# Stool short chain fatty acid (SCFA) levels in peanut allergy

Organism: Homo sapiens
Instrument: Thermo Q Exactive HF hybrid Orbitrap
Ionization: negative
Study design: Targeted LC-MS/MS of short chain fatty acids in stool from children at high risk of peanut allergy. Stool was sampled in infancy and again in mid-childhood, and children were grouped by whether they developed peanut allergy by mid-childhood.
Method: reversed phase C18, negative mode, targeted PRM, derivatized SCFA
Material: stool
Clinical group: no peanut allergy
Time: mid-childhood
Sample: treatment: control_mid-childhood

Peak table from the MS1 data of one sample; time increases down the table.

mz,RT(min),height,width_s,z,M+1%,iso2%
156.9397,4.79,2.2e4,2,-,-,-
374.1221,4.79,2.2e4,2,-,-,-
182.0928,4.79,2.1e4,6,-,-,-
179.9356,4.80,2.3e4,4,-,-,-
277.0942,4.80,3.2e4,43,-,-,-
281.1005,4.80,3.2e4,57,-,-,-
270.1110,4.80,3.1e4,18,-,-,-
199.0387,4.80,2.8e4,14,-,-,-
171.0767,4.80,2.5e4,16,-,-,-
334.1271,4.80,2.3e4,2,-,-,-
251.1149,4.80,2.3e4,2,-,-,-
158.0560,4.81,5.2e4,3,-,-,-
321.0953,4.81,4.1e4,51,-,-,-
245.1155,4.81,3.3e4,4,-,-,-
333.1319,4.81,3.0e4,11,-,-,-
190.0808,4.81,2.9e4,19,-,-,-
288.0741,4.81,2.9e4,3,-,-,-
203.0336,4.81,2.8e4,6,-,-,-
226.0579,4.81,2.6e4,7,-,-,-
246.9419,4.81,2.6e4,5,-,-,-
356.1116,4.81,2.5e4,11,-,-,-
279.1212,4.81,2.4e4,4,-,-,-
329.1116,4.81,2.4e4,5,-,-,-
298.1157,4.81,2.1e4,5,-,-,-
200.9648,4.81,4.6e4,37,-,-,-
308.1001,4.81,4.6e4,54,-,-,-
310.1159,4.81,3.9e4,18,-,-,-
279.0735,4.81,3.0e4,31,-,-,-
298.0793,4.81,2.3e4,2,-,-,-
267.0849,4.81,2.1e4,6,-,-,-
188.0664,4.82,4.0e4,2,-,-,-
290.1009,4.82,3.3e4,85,-,-,-
294.1111,4.82,2.3e4,2,-,-,-
215.0418,4.82,2.1e4,2,-,-,-
288.1216,4.82,2.3e4,4,-,-,-
192.0601,4.83,3.0e4,57,-,-,-
186.9288,4.83,2.2e4,2,-,-,-
191.9306,4.83,3.5e4,4,-,-,-
248.8870,4.83,2.8e4,6,-,-,-
232.9348,4.83,2.4e4,4,-,-,-
326.1009,4.84,2.8e4,8,-,-,-
235.0473,4.84,2.7e4,3,-,-,-
272.1155,4.84,2.7e4,5,-,-,-
231.0630,4.84,2.5e4,3,-,-,-
199.0732,4.84,4.1e4,5,-,-,-
161.0555,4.84,3.6e4,7,-,-,-
260.0900,4.84,2.9e4,23,-,-,-
302.0898,4.84,2.8e4,14,-,-,-
325.1167,4.84,2.7e4,4,-,-,-
355.1275,4.84,2.7e4,13,-,-,-
163.9073,4.84,2.6e4,10,-,-,-
285.0841,4.84,2.3e4,4,-,-,-
194.0177,4.84,2.2e4,3,-,-,-
277.0690,4.84,2.2e4,4,-,-,-
217.0495,4.84,2.2e4,2,-,-,-
240.0990,4.84,2.1e4,4,-,-,-
323.1110,4.85,3.4e4,55,-,-,-
343.1161,4.85,2.6e4,2,-,-,-
337.1268,4.85,2.4e4,3,-,-,-
321.1318,4.85,2.2e4,2,-,-,-
217.9615,4.86,3.9e4,68,-,-,-
188.0667,4.86,3.5e4,5,-,-,-
196.0834,4.86,2.4e4,3,-,-,-
279.0847,4.86,4.4e4,56,-,-,-
344.1114,4.86,4.0e4,68,-,-,-
304.1164,4.86,3.4e4,21,-,-,-
194.0759,4.86,3.2e4,84,-,-,-
259.0838,4.86,3.2e4,9,-,-,-
174.0512,4.86,3.1e4,5,-,-,-
271.1050,4.86,2.8e4,2,-,-,-
211.0622,4.86,2.7e4,11,-,-,-
265.0691,4.86,2.5e4,4,-,-,-
293.0894,4.86,2.5e4,5,-,-,-
227.8941,4.86,2.4e4,3,-,-,-
176.0934,4.86,2.4e4,6,-,-,-
341.1116,4.86,2.4e4,12,-,-,-
314.1372,4.86,2.3e4,3,-,-,-
280.0953,4.86,2.3e4,2,-,-,-
239.0684,4.87,2.9e4,6,-,-,-
187.0386,4.87,2.4e4,9,-,-,-
208.0360,4.87,2.3e4,7,-,-,-
191.9302,4.87,2.7e4,6,-,-,-
178.0808,4.87,2.1e4,5,-,-,-
236.0675,4.88,4.0e4,36,-,-,-
258.0634,4.88,3.3e4,35,-,-,-
218.0568,4.88,3.2e4,15,-,-,-
202.0831,4.88,3.1e4,8,-,-,-
151.0696,4.88,3.1e4,16,-,-,-
249.1104,4.88,3.0e4,31,-,-,-
223.0736,4.88,2.6e4,3,-,-,-
182.0928,4.88,2.4e4,8,-,-,-
206.0930,4.88,2.3e4,4,-,-,-
343.1273,4.88,2.2e4,3,-,-,-
254.0974,4.88,3.2e4,7,-,-,-
171.9571,4.89,2.9e4,10,-,-,-
173.0196,4.89,2.5e4,3,-,-,-
158.0562,4.90,5.2e4,7,-,-,-
243.0735,4.91,4.5e4,35,-,-,-
243.0886,4.91,3.8e4,11,-,-,-
204.0409,4.91,3.5e4,14,-,-,-
294.1111,4.91,3.0e4,5,-,-,-
228.0987,4.91,3.0e4,23,-,-,-
313.1168,4.91,2.8e4,26,-,-,-
175.0272,4.91,2.7e4,20,-,-,-
217.0495,4.91,2.5e4,4,-,-,-
288.0851,4.91,2.5e4,4,-,-,-
272.1154,4.91,2.4e4,3,-,-,-
257.9581,4.91,2.1e4,4,-,-,-
180.0519,4.91,4.2e4,47,-,-,-
200.0227,4.91,4.0e4,71,-,-,-
174.0512,4.91,3.7e4,7,-,-,-
188.0670,4.91,3.7e4,3,-,-,-
161.0555,4.91,3.5e4,5,-,-,-
284.1002,4.91,3.2e4,64,-,-,-
342.1321,4.91,3.1e4,14,-,-,-
340.1165,4.91,3.1e4,26,-,-,-
320.1113,4.91,3.0e4,49,-,-,-
322.1159,4.91,2.9e4,16,-,-,-
203.0761,4.91,2.8e4,12,-,-,-
163.0697,4.91,2.8e4,15,-,-,-
262.0584,4.91,2.6e4,3,-,-,-
324.1216,4.91,2.5e4,10,-,-,-
295.1160,4.91,2.5e4,7,-,-,-
256.0688,4.91,2.5e4,20,-,-,-
239.1049,4.91,2.5e4,8,-,-,-
267.0849,4.91,2.4e4,4,-,-,-
239.0683,4.91,2.3e4,4,-,-,-
236.1151,4.91,2.3e4,3,-,-,-
300.0851,4.91,2.1e4,3,-,-,-
374.1220,4.91,2.0e4,2,-,-,-
332.1115,4.92,4.1e4,45,-,-,-
335.1112,4.92,3.9e4,44,-,-,-
261.0994,4.92,3.1e4,29,-,-,-
199.0387,4.92,3.0e4,72,-,-,-
160.0701,4.92,2.4e4,3,-,-,-
199.9808,4.92,2.3e4,7,-,-,-
324.0951,4.92,2.1e4,2,-,-,-
326.1109,4.92,1.9e4,3,-,-,-
307.8561,4.93,2.1e4,2,-,-,-
279.1099,4.93,2.9e4,3,-,-,-
227.0419,4.93,2.0e4,2,-,-,-
255.1099,4.93,2.6e4,19,-,-,-
173.0196,4.94,2.3e4,2,-,-,-
299.1004,4.94,2.2e4,7,-,-,-
158.0560,4.94,5.0e4,2,-,-,-
152.0013,4.94,2.5e4,6,-,-,-
277.0689,4.94,2.1e4,2,-,-,-
203.0336,4.94,2.1e4,2,-,-,-
198.9967,4.95,3.0e4,41,-,-,-
231.0630,4.95,2.2e4,2,-,-,-
296.0901,4.95,1.9e4,2,-,-,-
199.8045,4.95,4.3e4,18,-,-,-
248.8870,4.95,2.2e4,2,-,-,-
188.0667,4.96,3.3e4,3,-,-,-
325.1167,4.96,2.4e4,2,-,-,-
318.0956,4.96,3.1e4,51,-,-,-
206.0334,4.96,2.5e4,6,-,-,-
187.0386,4.96,2.4e4,3,-,-,-
311.1007,4.96,2.0e4,4,-,-,-
236.9293,4.97,3.8e4,26,-,-,-
191.9307,4.97,2.9e4,3,-,-,-
171.0015,4.97,2.3e4,4,-,-,-
371.9010,4.97,2.0e4,2,-,-,-
275.1264,4.97,2.5e4,20,-,-,-
178.0808,4.97,2.5e4,6,-,-,-
262.0584,4.97,2.4e4,3,-,-,-
205.0362,4.97,2.2e4,3,-,-,-
161.0551,4.98,2.8e4,6,-,-,-
191.9307,4.98,2.6e4,3,-,-,-
267.0849,4.98,2.4e4,4,-,-,-
172.0720,4.99,3.6e4,20,-,-,-
288.0851,4.99,2.5e4,3,-,-,-
212.9826,4.99,2.3e4,11,-,-,-
235.0473,4.99,2.3e4,9,-,-,-
183.0880,4.99,3.4e4,64,-,-,-
312.0951,4.99,2.6e4,8,-,-,-
176.0934,4.99,2.5e4,4,-,-,-
265.0582,4.99,2.3e4,4,-,-,-
294.1111,4.99,2.3e4,13,-,-,-
225.0549,4.99,2.1e4,2,-,-,-
257.9581,4.99,2.0e4,2,-,-,-
233.0869,4.99,2.0e4,3,-,-,-
271.1050,5.00,2.5e4,3,-,-,-
209.0175,5.00,2.1e4,3,-,-,-
158.0562,5.00,4.7e4,4,-,-,-
205.0839,5.00,2.7e4,10,-,-,-
216.0128,5.00,2.6e4,6,-,-,-
348.1064,5.00,2.4e4,3,-,-,-
282.1209,5.00,2.0e4,2,-,-,-
226.0579,5.01,2.7e4,10,-,-,-
251.1149,5.01,2.5e4,4,-,-,-
224.0939,5.01,2.1e4,4,-,-,-
197.0562,5.01,2.3e4,4,-,-,-
342.0955,5.02,2.3e4,4,-,-,-
202.0831,5.02,2.5e4,4,-,-,-
152.0013,5.02,2.3e4,6,-,-,-
161.0550,5.03,3.1e4,11,-,-,-
160.0144,5.03,2.6e4,4,-,-,-
284.1266,5.03,2.0e4,3,-,-,-
163.9073,5.03,2.2e4,11,-,-,-
349.1268,5.03,2.1e4,3,-,-,-
188.0659,5.04,2.9e4,7,-,-,-
341.1117,5.04,2.7e4,2,-,-,-
205.8667,5.04,2.5e4,5,-,-,-
271.1050,5.04,2.2e4,6,-,-,-
236.9292,5.04,3.7e4,6,-,-,-
254.1047,5.04,2.8e4,2,-,-,-
152.9245,5.04,2.4e4,10,-,-,-
240.0990,5.04,2.2e4,3,-,-,-
300.0850,5.04,2.2e4,3,-,-,-
302.0898,5.04,2.1e4,4,-,-,-
190.0140,5.05,2.3e4,2,-,-,-
182.0928,5.05,2.1e4,2,-,-,-
258.1109,5.05,2.4e4,7,-,-,-
296.1265,5.05,2.2e4,5,-,-,-
206.0930,5.05,2.1e4,3,-,-,-
176.0225,5.06,5.4e4,91,-,-,-
158.0561,5.06,5.2e4,3,-,-,-
355.1275,5.06,2.4e4,10,-,-,-
339.1322,5.06,2.2e4,6,-,-,-
257.9581,5.06,2.0e4,3,-,-,-
288.0850,5.06,2.0e4,5,-,-,-
205.0361,5.06,1.9e4,1,-,-,-
174.0512,5.06,2.8e4,6,-,-,-
162.8926,5.06,2.1e4,3,-,-,-
321.1318,5.08,2.2e4,7,-,-,-
312.0951,5.08,2.1e4,4,-,-,-
212.9825,5.09,2.3e4,3,-,-,-
171.0767,5.09,2.7e4,3,-,-,-
232.9348,5.09,2.2e4,3,-,-,-
371.9012,5.10,2.1e4,2,-,-,-
190.0140,5.10,2.4e4,3,-,-,-
235.9443,5.10,2.2e4,3,-,-,-
174.0511,5.11,2.3e4,2,-,-,-
314.1373,5.11,2.0e4,5,-,-,-
299.1005,5.11,1.9e4,1,-,-,-
191.9310,5.11,2.5e4,4,-,-,-
356.1116,5.11,1.9e4,2,-,-,-
205.8667,5.12,2.0e4,1,-,-,-
236.9292,5.12,3.3e4,7,-,-,-
163.0696,5.12,3.0e4,2,-,-,-
239.1049,5.12,2.5e4,4,-,-,-
197.0566,5.12,2.5e4,4,-,-,-
186.0435,5.12,2.1e4,2,-,-,-
239.0684,5.13,2.8e4,10,-,-,-
204.0410,5.13,2.6e4,8,-,-,-
300.0852,5.13,2.3e4,4,-,-,-
160.0701,5.13,2.3e4,3,-,-,-
212.9826,5.13,2.1e4,7,-,-,-
167.0202,5.13,3.0e4,115,-,-,-
160.0144,5.13,2.6e4,3,-,-,-
206.0334,5.13,2.3e4,6,-,-,-
183.0768,5.13,2.3e4,6,-,-,-
285.0841,5.13,2.3e4,5,-,-,-
279.1100,5.13,2.1e4,6,-,-,-
293.1006,5.14,5.2e4,44,-,-,-
166.0725,5.14,3.8e4,87,-,-,-
254.1048,5.14,3.0e4,8,-,-,-
334.1271,5.14,2.3e4,2,-,-,-
231.0630,5.14,2.2e4,4,-,-,-
341.1117,5.14,2.1e4,5,-,-,-
188.0671,5.14,3.9e4,6,-,-,-
283.1051,5.14,3.4e4,68,-,-,-
205.0839,5.14,2.9e4,8,-,-,-
324.1216,5.14,2.7e4,5,-,-,-
218.0568,5.14,2.7e4,4,-,-,-
257.9581,5.14,2.7e4,1,-,-,-
228.0987,5.14,2.6e4,9,-,-,-
174.0510,5.14,2.5e4,1,-,-,-
197.0464,5.14,2.5e4,4,-,-,-
240.0993,5.14,2.5e4,2,-,-,-
178.0808,5.14,2.4e4,7,-,-,-
288.1216,5.14,2.4e4,2,-,-,-
224.0939,5.14,1.9e4,3,-,-,-
199.0734,5.15,4.6e4,17,-,-,-
194.0929,5.15,3.2e4,47,-,-,-
248.8871,5.15,2.6e4,2,-,-,-
330.0958,5.15,2.3e4,2,-,-,-
302.0898,5.15,2.2e4,3,-,-,-
227.0572,5.15,2.1e4,4,-,-,-
304.9140,5.15,1.9e4,4,-,-,-
161.0552,5.15,3.4e4,19,-,-,-
288.0852,5.15,2.3e4,2,-,-,-
152.9245,5.15,2.3e4,5,-,-,-
362.1223,5.15,2.2e4,2,-,-,-
279.1212,5.15,2.2e4,8,-,-,-
315.0851,5.15,2.1e4,4,-,-,-
346.1270,5.15,3.4e4,59,-,-,-
284.1266,5.16,1.9e4,3,-,-,-
188.0670,5.16,2.8e4,2,-,-,-
205.8667,5.16,2.4e4,5,-,-,-
170.9435,5.16,2.0e4,4,-,-,-
236.0675,5.16,2.0e4,2,-,-,-
177.0663,5.16,1.7e4,1,-,-,-
218.0336,5.17,2.5e4,5,-,-,-
226.0579,5.17,2.3e4,13,-,-,-
162.0188,5.17,1.9e4,2,-,-,-
162.8926,5.17,2.2e4,5,-,-,-
196.0833,5.17,2.1e4,3,-,-,-
191.9303,5.18,2.3e4,3,-,-,-
330.0957,5.18,1.8e4,2,-,-,-
289.0945,5.19,2.8e4,5,-,-,-
197.9225,5.19,2.2e4,3,-,-,-
226.0499,5.19,1.7e4,2,-,-,-
187.0386,5.20,1.9e4,2,-,-,-
188.0660,5.20,2.8e4,3,-,-,-
215.1048,5.20,1.8e4,3,-,-,-
191.9309,5.20,2.2e4,2,-,-,-
160.8412,5.20,2.0e4,3,-,-,-
240.0993,5.20,1.7e4,2,-,-,-
221.9025,5.21,2.0e4,2,-,-,-
174.0512,5.21,2.5e4,4,-,-,-
212.9789,5.22,1.8e4,1,-,-,-
162.0188,5.22,2.1e4,4,-,-,-
158.0562,5.23,4.6e4,16,-,-,-
306.1209,5.23,3.8e4,4,-,-,-
211.0622,5.23,3.5e4,20,-,-,-
206.0758,5.23,3.3e4,63,-,-,-
194.0929,5.23,3.3e4,39,-,-,-
333.0955,5.23,3.0e4,10,-,-,-
174.0507,5.23,3.0e4,2,-,-,-
258.1109,5.23,2.8e4,6,-,-,-
228.0986,5.23,2.8e4,4,-,-,-
326.1009,5.23,2.8e4,20,-,-,-
218.0568,5.23,2.8e4,8,-,-,-
343.1273,5.23,2.6e4,13,-,-,-
270.0846,5.23,2.6e4,7,-,-,-
355.1274,5.23,2.6e4,4,-,-,-
178.0808,5.23,2.4e4,20,-,-,-
302.0898,5.23,2.4e4,1,-,-,-
205.0362,5.23,2.4e4,2,-,-,-
176.0934,5.23,2.4e4,18,-,-,-
257.9581,5.23,2.3e4,4,-,-,-
299.1006,5.23,2.2e4,3,-,-,-
198.0414,5.23,2.2e4,3,-,-,-
206.0931,5.23,2.2e4,5,-,-,-
156.9397,5.23,2.1e4,2,-,-,-
240.0997,5.23,2.1e4,3,-,-,-
187.0386,5.23,2.0e4,3,-,-,-
150.0299,5.24,4.0e4,6,-,-,-
188.0659,5.24,3.7e4,9,-,-,-
329.1006,5.24,3.7e4,48,-,-,-
203.0761,5.24,3.5e4,28,-,-,-
322.1159,5.24,3.5e4,15,-,-,-
304.1164,5.24,3.4e4,4,-,-,-
265.1056,5.24,3.3e4,7,-,-,-
161.0554,5.24,3.3e4,16,-,-,-
228.0523,5.24,3.2e4,75,-,-,-
340.1164,5.24,3.2e4,6,-,-,-
272.1155,5.24,3.1e4,24,-,-,-
320.1001,5.24,3.1e4,5,-,-,-
334.1160,5.24,3.0e4,8,-,-,-
296.0901,5.24,2.9e4,10,-,-,-
288.1216,5.24,2.9e4,10,-,-,-
258.0634,5.24,2.9e4,5,-,-,-
151.0697,5.24,2.9e4,15,-,-,-
181.0360,5.24,2.7e4,17,-,-,-
356.1116,5.24,2.6e4,3,-,-,-
309.1217,5.24,2.6e4,2,-,-,-
288.0743,5.24,2.5e4,10,-,-,-
292.0691,5.24,2.5e4,3,-,-,-
329.1117,5.24,2.5e4,5,-,-,-
175.0272,5.24,2.5e4,6,-,-,-
259.0838,5.24,2.4e4,4,-,-,-
281.1157,5.24,2.4e4,4,-,-,-
337.1267,5.24,2.4e4,3,-,-,-
252.0891,5.24,2.3e4,2,-,-,-
334.1270,5.24,2.3e4,5,-,-,-
196.0834,5.24,2.3e4,6,-,-,-
231.0628,5.24,2.2e4,2,-,-,-
175.0506,5.24,2.2e4,3,-,-,-
156.0308,5.24,2.1e4,2,-,-,-
427.1474,5.24,3.9e4,5,-,-,-
311.1009,5.24,2.8e4,4,-,-,-
315.0851,5.24,2.7e4,4,-,-,-
206.0334,5.24,2.5e4,3,-,-,-
362.8756,5.24,2.5e4,4,-,-,-
193.0613,5.24,2.4e4,3,-,-,-
352.8536,5.25,2.0e4,4,-,-,-
162.8925,5.26,2.1e4,2,-,-,-
232.9348,5.27,2.2e4,2,-,-,-
275.0115,5.27,1.9e4,7,-,-,-
216.8300,5.28,2.4e4,6,-,-,-
221.9025,5.28,2.0e4,3,-,-,-
156.0769,5.28,3.1e4,71,-,-,-
256.0688,5.28,2.5e4,5,-,-,-
333.1318,5.28,2.4e4,7,-,-,-
330.0959,5.28,2.3e4,2,-,-,-
295.1161,5.28,2.1e4,3,-,-,-
245.1042,5.28,2.0e4,2,-,-,-
171.0767,5.28,2.0e4,2,-,-,-
231.0523,5.29,2.7e4,2,-,-,-
302.0897,5.29,2.6e4,2,-,-,-
255.1099,5.29,2.5e4,2,-,-,-
341.1117,5.29,2.4e4,4,-,-,-
180.0883,5.29,2.1e4,2,-,-,-
254.1048,5.29,2.1e4,2,-,-,-
183.0768,5.29,2.0e4,3,-,-,-
343.1273,5.29,2.0e4,2,-,-,-
236.9291,5.29,4.1e4,7,-,-,-
